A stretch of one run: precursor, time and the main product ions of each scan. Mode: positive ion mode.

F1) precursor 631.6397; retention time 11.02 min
```
(263.2258,77)
(275.2657,87)
(375.3412,192)
(376.3414,94)
(465.3330,83)
(491.3211,115)
(493.3353,122)
(493.3789,77)
(508.3620,120)
(508.8807,109)
(509.3759,190)
(523.3630,79)
(529.4044,79)
(531.8773,77)
(535.3755,92)
(535.8948,77)
(537.3778,122)
(538.3807,90)
(544.8934,179)
(552.4412,135)
(558.3766,87)
(558.4190,152)
(572.4295,122)
(579.4227,126)
(589.5870,77)
(628.6187,98)
(629.6200,139)
(631.6373,999)
```

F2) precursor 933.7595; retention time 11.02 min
```
(465.3343,175)
(476.3681,134)
(503.3635,115)
(504.3692,89)
(520.3730,102)
(521.3813,127)
(534.3511,212)
(535.3490,136)
(537.3774,225)
(538.3825,334)
(539.3892,203)
(552.3673,129)
(565.3756,270)
(566.3782,261)
(581.4130,113)
(591.3962,117)
(607.3989,270)
(625.4135,526)
(626.4185,322)
(627.4182,86)
(829.7206,97)
(883.7131,107)
(901.7344,93)
(902.7253,105)
(903.7194,90)
(929.8770,85)
(930.8696,99)
(933.7594,999)
```

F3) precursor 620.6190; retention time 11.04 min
```
(108.0739,71)
(132.0799,32)
(135.1504,23)
(150.0943,194)
(211.2545,29)
(261.2807,31)
(262.2853,23)
(283.2386,34)
(300.3065,999)
(301.3102,136)
(302.3050,71)
(318.3212,98)
(360.3418,952)
(361.3445,186)
(362.3394,48)
(560.5814,120)
(561.5874,66)
(620.6174,64)
```

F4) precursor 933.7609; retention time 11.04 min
```
(466.3542,142)
(476.3696,127)
(493.3733,110)
(494.3400,135)
(503.3633,116)
(520.3608,135)
(522.3799,140)
(537.3741,314)
(538.3811,436)
(539.3892,217)
(540.3976,112)
(547.3625,110)
(565.3786,335)
(566.3771,266)
(581.4072,153)
(591.3975,129)
(591.4454,127)
(592.4028,125)
(607.3995,146)
(608.3967,155)
(625.4108,569)
(626.4131,303)
(627.4252,122)
(642.6172,103)
(655.3979,168)
(829.7153,138)
(931.7648,118)
(933.7620,999)
```

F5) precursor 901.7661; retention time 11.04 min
```
(519.3674,308)
(520.3658,274)
(521.3788,214)
(533.3799,551)
(534.3842,286)
(547.4042,124)
(548.4236,146)
(561.3732,173)
(565.3815,140)
(575.4014,252)
(576.4078,149)
(591.3998,227)
(592.4109,518)
(593.4148,999)
(594.4207,394)
(595.4341,122)
(606.4290,130)
(607.4066,140)
(623.4401,160)
(729.5732,149)
(868.7200,162)
(869.7372,144)
(883.7480,128)
(886.7760,137)
(897.7203,257)
(899.7526,493)
(899.8271,194)
(901.7586,457)
```

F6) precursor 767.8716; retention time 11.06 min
```
(117.1511,11)
(139.1406,12)
(194.1737,31)
(236.2378,15)
(301.2523,11)
(320.3766,12)
(330.3532,18)
(348.4120,18)
(349.4208,14)
(358.4047,14)
(376.4604,30)
(377.4629,15)
(413.3976,11)
(414.4014,23)
(625.7798,46)
(647.7716,495)
(648.7732,234)
(649.7700,82)
(650.7753,28)
(707.8209,293)
(708.8228,181)
(709.7635,20)
(709.8200,91)
(710.8189,29)
(750.8959,11)
(763.9044,12)
(765.9312,21)
(767.8714,999)
```

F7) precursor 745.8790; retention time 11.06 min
```
(90.0839,31)
(117.1093,73)
(122.0721,30)
(124.1474,30)
(140.0844,37)
(220.1607,27)
(298.3606,223)
(299.3694,35)
(300.3759,31)
(316.3808,85)
(317.3855,78)
(344.4272,55)
(358.4133,271)
(359.4086,33)
(360.4196,47)
(370.4518,49)
(386.4549,225)
(387.4566,67)
(447.4854,31)
(507.5342,46)
(508.5342,33)
(625.7931,38)
(685.8288,547)
(686.8353,175)
(687.8284,72)
(703.8490,33)
(743.9708,40)
(745.8782,999)
```

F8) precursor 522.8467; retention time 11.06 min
```
(270.4439,55)
(522.8459,999)
```

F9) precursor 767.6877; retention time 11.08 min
```
(326.3451,24)
(348.3326,15)
(354.3843,22)
(625.6303,31)
(626.6301,11)
(647.6158,553)
(648.6185,180)
(649.6155,82)
(650.6145,20)
(707.6515,286)
(708.6554,144)
(709.6519,65)
(767.6874,999)
```

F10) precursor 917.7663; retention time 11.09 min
```
(422.3411,98)
(448.3315,117)
(476.3647,105)
(477.3766,132)
(503.3578,105)
(518.3555,271)
(519.3546,195)
(520.3607,138)
(531.3637,193)
(535.3584,98)
(536.3660,244)
(548.3700,108)
(549.3798,258)
(552.4005,149)
(563.3628,115)
(565.3817,123)
(575.4012,108)
(579.3967,157)
(580.3948,143)
(591.4017,919)
(592.4062,448)
(607.3962,326)
(608.4009,331)
(609.4139,534)
(610.4185,187)
(639.4348,140)
(899.7339,112)
(917.7624,999)
```

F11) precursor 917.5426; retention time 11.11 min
```
(476.2559,48)
(477.2571,81)
(503.2357,68)
(504.2407,60)
(518.2272,86)
(520.2437,49)
(521.2177,50)
(531.2379,113)
(532.2403,48)
(536.2429,67)
(548.2419,67)
(549.2468,120)
(552.2714,39)
(559.2324,119)
(560.2401,64)
(564.2748,38)
(565.2437,37)
(579.2582,73)
(580.2629,48)
(591.2595,999)
(592.2633,251)
(593.2656,105)
(607.2510,132)
(608.2589,214)
(609.2683,356)
(610.2716,172)
(639.2784,47)
(917.5424,526)
```

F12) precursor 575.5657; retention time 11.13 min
```
(107.1084,58)
(133.1160,52)
(181.1612,58)
(191.2073,63)
(199.1096,60)
(227.1014,63)
(239.2068,60)
(330.2551,58)
(351.2593,117)
(435.3557,62)
(447.3301,73)
(463.4158,170)
(464.4025,41)
(506.3836,57)
(507.3921,114)
(535.3968,110)
(536.4042,68)
(573.4955,49)
(573.6208,63)
(575.5651,999)
```

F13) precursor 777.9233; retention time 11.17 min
```
(103.1253,149)
(144.1164,145)
(148.1155,141)
(149.0958,166)
(150.1295,124)
(180.0999,145)
(274.3396,149)
(298.3630,664)
(299.3627,224)
(300.3752,166)
(316.3824,784)
(322.3967,145)
(330.3488,270)
(358.4091,755)
(359.4133,282)
(386.4576,999)
(387.4602,245)
(390.4009,187)
(392.3973,240)
(410.4177,145)
(497.4927,137)
(612.5729,153)
(657.7670,128)
(717.8165,634)
(718.8183,261)
(719.8259,228)
(735.8300,191)
(775.9178,240)
```

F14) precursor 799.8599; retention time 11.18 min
```
(180.1500,83)
(194.1711,47)
(213.1453,37)
(226.1582,42)
(250.2587,29)
(320.3563,33)
(324.3143,31)
(348.4124,51)
(376.4601,41)
(380.4033,46)
(382.4018,30)
(408.4517,55)
(413.4002,69)
(414.4096,133)
(415.4138,48)
(441.4443,52)
(442.4528,218)
(443.4565,50)
(444.4530,32)
(679.7580,418)
(680.7615,140)
(681.7604,83)
(682.7604,41)
(739.8080,308)
(740.8126,151)
(741.8143,65)
(742.8127,29)
(799.8587,999)
```

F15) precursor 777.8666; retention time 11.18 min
```
(122.0672,68)
(148.1138,42)
(150.1293,105)
(162.0815,70)
(180.0985,65)
(182.1183,31)
(298.3622,408)
(299.3633,172)
(316.3820,220)
(317.3828,55)
(318.3842,38)
(330.3498,112)
(332.3699,41)
(344.4257,239)
(358.4100,599)
(359.4143,149)
(360.4129,119)
(386.4558,450)
(387.4587,107)
(388.4632,33)
(461.4534,34)
(539.5101,32)
(717.7488,57)
(717.8169,347)
(718.8207,155)
(719.8212,129)
(720.8176,47)
(777.8664,999)
```

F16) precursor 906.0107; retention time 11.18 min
```
(492.4876,34)
(515.4891,43)
(520.4927,75)
(534.5061,58)
(563.4996,36)
(565.5125,63)
(567.5322,399)
(568.4791,34)
(568.5360,100)
(575.5413,57)
(576.5415,40)
(592.5410,44)
(593.5360,43)
(594.5261,35)
(594.5630,59)
(595.5521,61)
(606.5768,34)
(626.5731,325)
(627.5804,896)
(628.5824,378)
(629.5853,75)
(661.6248,53)
(662.6318,38)
(885.9756,40)
(901.9854,50)
(902.9898,47)
(903.9922,97)
(906.0124,999)
```

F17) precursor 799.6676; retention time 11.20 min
```
(180.1045,30)
(181.1132,20)
(194.1231,19)
(226.1041,44)
(276.2974,24)
(320.2772,32)
(324.2357,20)
(326.3269,20)
(348.3307,59)
(354.2757,29)
(358.3070,25)
(376.3702,83)
(380.3156,42)
(408.3521,33)
(413.3002,52)
(414.3075,128)
(415.3138,28)
(416.3042,21)
(441.3378,40)
(442.3450,162)
(443.3481,20)
(679.5950,289)
(680.6006,107)
(681.5944,51)
(739.6309,236)
(740.6355,106)
(741.6317,55)
(799.6674,999)
```

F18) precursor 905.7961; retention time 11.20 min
```
(505.3479,32)
(520.3721,52)
(531.3693,35)
(548.4068,36)
(567.3953,434)
(568.3990,124)
(569.3979,33)
(575.4011,67)
(579.3710,31)
(592.4114,45)
(593.4147,37)
(594.4183,30)
(595.3984,36)
(596.4009,34)
(606.4262,32)
(607.4222,29)
(609.4098,41)
(625.4163,47)
(626.4228,419)
(627.4302,999)
(628.4354,380)
(629.4348,97)
(661.4638,33)
(662.4599,28)
(901.7651,36)
(902.7742,70)
(903.7713,141)
(905.7938,824)
```

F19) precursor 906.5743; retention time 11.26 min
```
(460.2252,116)
(461.2270,118)
(462.2336,49)
(493.2526,122)
(506.2270,51)
(519.2379,101)
(520.2448,328)
(521.2483,350)
(522.2471,85)
(532.2404,46)
(533.2532,183)
(534.2583,339)
(535.2599,118)
(548.2802,84)
(549.2759,109)
(592.2646,181)
(593.2721,500)
(594.2770,543)
(595.2824,261)
(758.4376,81)
(759.4389,58)
(870.5252,209)
(871.5255,117)
(885.5505,55)
(901.5496,119)
(902.5497,999)
(903.5527,661)
(904.5601,188)
```

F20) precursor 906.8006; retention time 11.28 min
```
(460.3336,50)
(461.3433,50)
(492.3737,40)
(493.3765,57)
(519.3661,45)
(520.3711,120)
(521.3755,132)
(533.3837,221)
(534.3879,298)
(535.3909,103)
(549.4133,44)
(592.4106,158)
(593.4191,608)
(594.4221,493)
(595.4282,197)
(596.4312,46)
(626.4295,41)
(627.4342,67)
(869.7340,40)
(870.7399,247)
(871.7401,147)
(872.7438,58)
(884.7629,45)
(901.7679,81)
(902.7723,999)
(903.7739,744)
(904.7767,185)
(906.8045,40)
```

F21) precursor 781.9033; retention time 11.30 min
```
(95.1297,86)
(117.1504,81)
(133.1163,97)
(184.1647,197)
(267.2090,79)
(287.3218,83)
(358.4055,90)
(360.4045,83)
(362.4419,95)
(386.4630,83)
(388.4613,109)
(446.3945,123)
(563.6703,100)
(626.7913,90)
(647.7806,848)
(648.7804,427)
(649.7776,169)
(707.8306,415)
(708.8365,116)
(718.8264,114)
(721.8536,387)
(722.8484,167)
(723.8522,93)
(778.8826,81)
(778.9366,132)
(779.8647,114)
(779.9071,169)
(781.9010,999)
```

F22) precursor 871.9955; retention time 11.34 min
```
(323.2717,32)
(362.3329,25)
(459.4442,28)
(533.5131,511)
(534.5173,151)
(535.5214,41)
(561.5173,24)
(592.5533,429)
(593.5619,999)
(594.5656,321)
(595.5679,97)
(869.9802,42)
(871.9940,550)
```

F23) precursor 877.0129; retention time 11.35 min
```
(231.2796,69)
(277.2361,67)
(277.3231,58)
(287.2305,57)
(323.2660,197)
(324.2855,80)
(362.3377,70)
(460.4500,57)
(473.4581,70)
(492.4771,63)
(533.5148,383)
(534.5172,395)
(535.5197,178)
(592.5509,135)
(593.3660,72)
(593.5625,867)
(594.5658,793)
(595.5013,68)
(595.5689,325)
(596.5641,145)
(705.7954,54)
(815.9567,59)
(873.0025,999)
(873.4633,53)
(874.0010,623)
(874.9459,79)
(875.0089,190)
(877.0104,182)
```

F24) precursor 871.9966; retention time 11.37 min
```
(323.2697,29)
(533.5128,332)
(534.5172,168)
(535.5244,36)
(592.5543,421)
(593.5624,999)
(594.5679,330)
(595.5692,66)
(869.9706,23)
(871.9949,656)
```

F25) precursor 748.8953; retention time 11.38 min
```
(116.1281,62)
(147.1869,70)
(365.3672,90)
(383.3885,96)
(520.6483,53)
(693.8454,51)
(746.9055,49)
(748.8941,999)
```

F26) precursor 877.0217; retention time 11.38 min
```
(277.2394,77)
(295.2634,55)
(305.2511,86)
(362.3326,59)
(377.3381,46)
(379.3451,75)
(380.3508,54)
(433.4574,46)
(447.5122,54)
(460.4466,99)
(507.4838,83)
(533.5144,303)
(534.5152,300)
(535.4610,45)
(535.5169,95)
(592.5541,297)
(593.5604,999)
(594.4712,46)
(594.5648,757)
(595.5698,485)
(813.0050,74)
(815.9543,57)
(872.0020,73)
(872.9987,803)
(873.4987,62)
(874.0035,555)
(875.0070,155)
(877.0152,85)
```

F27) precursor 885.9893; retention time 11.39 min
```
(532.5062,24)
(533.5166,586)
(534.5214,236)
(535.5312,86)
(547.5389,23)
(592.5591,494)
(593.4395,22)
(593.5678,999)
(594.5720,430)
(595.5734,74)
(826.9438,21)
(867.9674,186)
(868.9725,66)
(869.9854,27)
(885.9894,696)
```

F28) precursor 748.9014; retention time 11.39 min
```
(203.2279,77)
(365.3788,124)
(383.3942,101)
(520.6592,76)
(521.6658,41)
(620.7609,57)
(689.8674,48)
(693.8382,41)
(744.8948,69)
(745.9041,37)
(746.1487,54)
(748.9013,999)
```

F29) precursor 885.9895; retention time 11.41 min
```
(533.5170,562)
(534.5192,210)
(535.5220,37)
(560.5161,19)
(561.5238,23)
(592.5587,407)
(593.5662,919)
(594.5706,357)
(595.5728,69)
(867.9689,176)
(868.9725,104)
(869.9748,42)
(885.9882,999)
```

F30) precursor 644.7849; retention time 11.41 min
```
(145.1576,74)
(218.2207,112)
(302.3252,70)
(332.3636,85)
(358.4142,95)
(359.4172,66)
(363.3814,60)
(367.3831,54)
(368.3994,66)
(392.4178,64)
(482.7703,70)
(562.7377,79)
(584.7294,221)
(585.7433,116)
(586.7281,58)
(641.8552,139)
(642.7902,99)
(642.8588,137)
(644.7837,999)
```

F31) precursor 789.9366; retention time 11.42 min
```
(177.1858,74)
(189.1822,85)
(207.2007,136)
(208.2109,113)
(217.1934,72)
(235.2007,108)
(279.2250,455)
(280.2251,172)
(297.2421,193)
(298.2418,102)
(298.3140,83)
(338.4098,81)
(353.3331,102)
(358.4164,123)
(505.5285,128)
(563.5959,106)
(565.5764,94)
(617.7067,204)
(618.7139,100)
(673.7834,87)
(674.7972,119)
(677.7576,89)
(678.7648,174)
(729.8844,153)
(730.8899,113)
(786.9695,187)
(787.9888,134)
(789.9363,999)
```

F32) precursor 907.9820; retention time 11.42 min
```
(460.4522,115)
(493.4988,132)
(520.4981,144)
(521.5081,173)
(533.5137,162)
(534.5161,238)
(535.5245,119)
(539.5027,999)
(540.5084,352)
(567.5369,127)
(568.5406,132)
(575.5472,191)
(582.5654,247)
(592.5576,187)
(593.5615,629)
(594.5699,594)
(595.5723,500)
(596.5743,226)
(614.5558,119)
(625.5677,226)
(627.5894,129)
(628.5947,255)
(902.9962,370)
(904.0026,899)
(905.0066,580)
(905.1117,113)
(906.0187,273)
(907.9765,429)
```

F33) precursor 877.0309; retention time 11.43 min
```
(157.1996,73)
(280.3484,73)
(287.2329,158)
(305.2516,116)
(323.2666,169)
(365.4101,80)
(379.3628,94)
(460.4464,80)
(461.4601,101)
(520.5046,76)
(532.5093,97)
(533.5185,219)
(534.5174,224)
(535.5195,195)
(592.5554,353)
(593.4894,129)
(593.5640,770)
(594.4607,75)
(594.5696,999)
(595.5696,426)
(596.5776,200)
(813.0143,75)
(872.0286,113)
(873.0081,872)
(873.5032,83)
(874.0087,556)
(875.0173,163)
(877.0232,186)
```

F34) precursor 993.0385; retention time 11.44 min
```
(451.5239,50)
(459.4374,103)
(519.4868,77)
(520.5043,45)
(533.5604,36)
(539.4918,40)
(555.5098,48)
(574.5765,81)
(575.5643,68)
(592.5430,65)
(593.5260,48)
(594.5668,48)
(603.5880,50)
(633.6387,40)
(634.5260,42)
(634.6216,999)
(634.7158,72)
(635.6254,695)
(636.6294,299)
(644.6071,48)
(652.6479,53)
(667.6229,48)
(988.2039,53)
(989.1403,37)
(989.6406,78)
(990.0519,46)
(990.1523,56)
(993.0333,324)
```

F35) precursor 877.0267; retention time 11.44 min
```
(166.1824,82)
(305.2462,160)
(323.2694,363)
(364.3477,92)
(374.3363,84)
(395.4180,127)
(459.4395,84)
(461.4420,113)
(487.5671,74)
(517.5016,76)
(520.4900,90)
(533.5125,390)
(534.5151,373)
(535.5157,94)
(565.5496,98)
(592.5513,324)
(593.4878,103)
(593.5618,773)
(594.5661,999)
(595.5686,232)
(596.5697,109)
(816.9657,123)
(872.9994,794)
(873.1315,96)
(874.0010,679)
(874.5691,96)
(874.9999,211)
(877.0216,244)
```

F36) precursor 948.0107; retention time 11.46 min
```
(476.4861,95)
(503.4896,195)
(504.4918,176)
(534.4831,284)
(535.4856,99)
(535.5237,118)
(537.5064,155)
(552.5400,126)
(565.5149,249)
(566.5245,104)
(579.5412,319)
(580.5411,182)
(606.5266,128)
(607.5508,158)
(608.5498,242)
(609.5627,126)
(637.5696,112)
(639.5897,468)
(640.5941,253)
(671.5981,112)
(801.8822,112)
(802.8839,178)
(883.9224,108)
(884.9307,108)
(897.9407,114)
(915.9687,203)
(916.9881,114)
(948.0093,999)
```

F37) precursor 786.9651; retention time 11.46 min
```
(143.1524,186)
(145.1326,179)
(161.1736,176)
(191.1617,208)
(205.1860,186)
(207.2018,566)
(217.1890,394)
(233.1913,310)
(235.2071,197)
(236.2135,274)
(251.2111,229)
(261.1991,366)
(279.2215,999)
(280.1997,211)
(297.2409,616)
(353.3300,246)
(483.5294,162)
(505.5194,334)
(506.5307,151)
(595.7066,236)
(617.7029,369)
(618.7039,165)
(674.7822,281)
(677.7573,292)
(707.8891,200)
(729.8834,200)
(784.9490,281)
(786.9670,672)
```

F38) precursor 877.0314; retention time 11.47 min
```
(157.1938,111)
(175.2164,80)
(256.3031,72)
(323.2677,47)
(362.3335,85)
(374.3358,80)
(392.3644,60)
(429.4901,64)
(533.5123,208)
(534.5141,196)
(535.5234,62)
(592.5643,81)
(593.5626,656)
(594.4732,68)
(594.5639,838)
(594.7176,60)
(595.5745,425)
(596.5710,184)
(708.8105,49)
(816.9888,50)
(871.9792,114)
(872.9949,999)
(873.9017,56)
(874.0062,819)
(874.9960,285)
(877.0233,190)
```

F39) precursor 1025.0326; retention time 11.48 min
```
(187.2277,51)
(460.3987,44)
(460.4467,154)
(460.5027,60)
(461.4540,145)
(462.4568,53)
(488.4546,67)
(489.4651,78)
(492.4971,286)
(493.4958,108)
(503.5203,53)
(505.4724,95)
(519.4930,104)
(520.4565,127)
(520.5043,432)
(520.6128,40)
(521.5092,170)
(522.5118,100)
(547.5468,51)
(574.5828,98)
(602.5843,999)
(602.7145,42)
(603.5860,365)
(604.5938,250)
(605.5880,57)
(634.6195,185)
(635.6317,210)
(1025.0292,258)
```

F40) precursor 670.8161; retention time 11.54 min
```
(122.0910,36)
(135.1309,40)
(164.1183,29)
(182.1393,74)
(328.3943,42)
(330.4005,26)
(332.3894,26)
(392.4439,61)
(393.4452,44)
(588.7593,45)
(604.7928,32)
(610.6930,24)
(610.7651,261)
(611.7744,62)
(612.7705,55)
(613.7466,29)
(667.1053,36)
(667.4037,44)
(667.7817,49)
(667.8546,30)
(667.9263,30)
(668.7533,39)
(670.8176,999)
```

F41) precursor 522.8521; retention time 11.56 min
```
(270.4467,182)
(472.4215,54)
(522.8522,999)
```

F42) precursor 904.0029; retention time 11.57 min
```
(460.4500,155)
(492.4907,173)
(517.4788,178)
(519.4938,268)
(520.5034,165)
(521.5025,155)
(533.5155,213)
(539.5013,151)
(547.5424,153)
(549.5145,149)
(575.5480,235)
(577.5228,371)
(578.5298,140)
(591.5427,357)
(592.5559,421)
(593.5630,823)
(594.5678,320)
(606.5693,188)
(608.5597,221)
(609.5719,446)
(610.5688,147)
(622.5820,229)
(625.5754,318)
(626.5717,210)
(663.6057,165)
(869.9400,163)
(901.9882,890)
(904.0046,999)
```

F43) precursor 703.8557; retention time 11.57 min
```
(105.1232,77)
(181.1365,84)
(202.1889,63)
(207.1635,50)
(243.2518,68)
(286.2845,57)
(349.3052,61)
(361.4099,124)
(362.4071,57)
(363.4216,61)
(367.3170,52)
(377.4487,65)
(405.3838,93)
(440.4973,52)
(461.4768,93)
(462.4877,43)
(479.4997,74)
(480.4971,57)
(591.6746,361)
(592.6827,181)
(700.9359,83)
(701.8615,54)
(703.8557,999)
```

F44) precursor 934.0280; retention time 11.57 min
```
(487.4442,167)
(503.4902,431)
(504.4927,262)
(505.4936,183)
(517.5007,121)
(519.5187,134)
(520.5045,178)
(531.4974,141)
(532.5025,125)
(547.5256,180)
(549.5101,207)
(550.5235,372)
(551.5240,176)
(573.5377,114)
(574.5403,180)
(575.5367,183)
(576.5305,117)
(577.5698,110)
(578.5729,134)
(605.5690,304)
(606.5693,123)
(607.5564,130)
(627.5390,125)
(636.6035,719)
(918.0130,121)
(931.0427,196)
(932.0489,172)
(934.0275,999)
```

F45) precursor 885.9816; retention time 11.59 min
```
(533.5137,341)
(534.5163,136)
(535.5194,35)
(592.5539,338)
(593.5636,999)
(594.5660,329)
(595.5683,85)
(867.9620,79)
(868.9669,49)
(883.9670,252)
(885.9817,222)
```

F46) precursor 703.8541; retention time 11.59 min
```
(249.3092,61)
(255.1952,70)
(336.2494,61)
(361.4111,168)
(362.4071,81)
(422.4432,78)
(461.4519,37)
(479.4904,190)
(480.4996,58)
(480.5668,40)
(591.6739,335)
(592.6775,203)
(593.6803,46)
(700.8660,44)
(701.8383,69)
(701.8749,76)
(701.9332,73)
(703.8553,999)
```

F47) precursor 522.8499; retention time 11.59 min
```
(254.4146,50)
(270.4462,158)
(522.8517,999)
```

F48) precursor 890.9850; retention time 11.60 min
```
(517.4663,89)
(519.4833,81)
(520.4905,93)
(533.5117,272)
(534.5175,439)
(535.5182,133)
(539.4940,139)
(549.5134,112)
(577.5231,218)
(591.5525,79)
(592.5539,141)
(593.5630,999)
(594.3658,81)
(594.5657,622)
(595.5693,514)
(596.5860,112)
(609.5583,79)
(610.5834,93)
(829.9346,110)
(831.9320,89)
(868.9630,158)
(869.9691,110)
(870.9722,100)
(885.9724,93)
(886.9825,454)
(887.9937,651)
(888.9987,300)
(890.9775,446)
```

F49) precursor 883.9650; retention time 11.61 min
```
(459.4352,25)
(460.4387,22)
(533.5123,600)
(534.5168,174)
(535.5207,44)
(560.5109,23)
(561.5194,35)
(592.5543,423)
(593.5634,999)
(594.5668,432)
(595.5718,64)
(867.9639,56)
(868.9709,29)
(883.9642,607)
```

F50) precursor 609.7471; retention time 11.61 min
```
(255.8172,13)
(275.3377,9)
(287.3479,12)
(333.3786,9)
(340.3659,14)
(341.3765,167)
(342.3788,26)
(343.3766,9)
(355.2365,10)
(595.6865,10)
(609.7463,999)
```

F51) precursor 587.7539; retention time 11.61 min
```
(103.0731,67)
(105.0517,563)
(107.0554,47)
(301.3652,294)
(302.3751,114)
(319.3835,245)
(360.4326,69)
(373.4214,340)
(374.4234,154)
(375.3812,41)
(375.4124,38)
(391.4431,55)
(569.7346,81)
(587.7547,999)
```

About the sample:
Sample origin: Alcyonacea (coral)
Acquired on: maXis 4G
Preparation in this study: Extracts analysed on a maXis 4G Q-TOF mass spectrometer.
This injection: material: coral extract; method: maXis 4G, LC-MS/MS
Dataset: SIO coral
Keywords: coral
MassIVE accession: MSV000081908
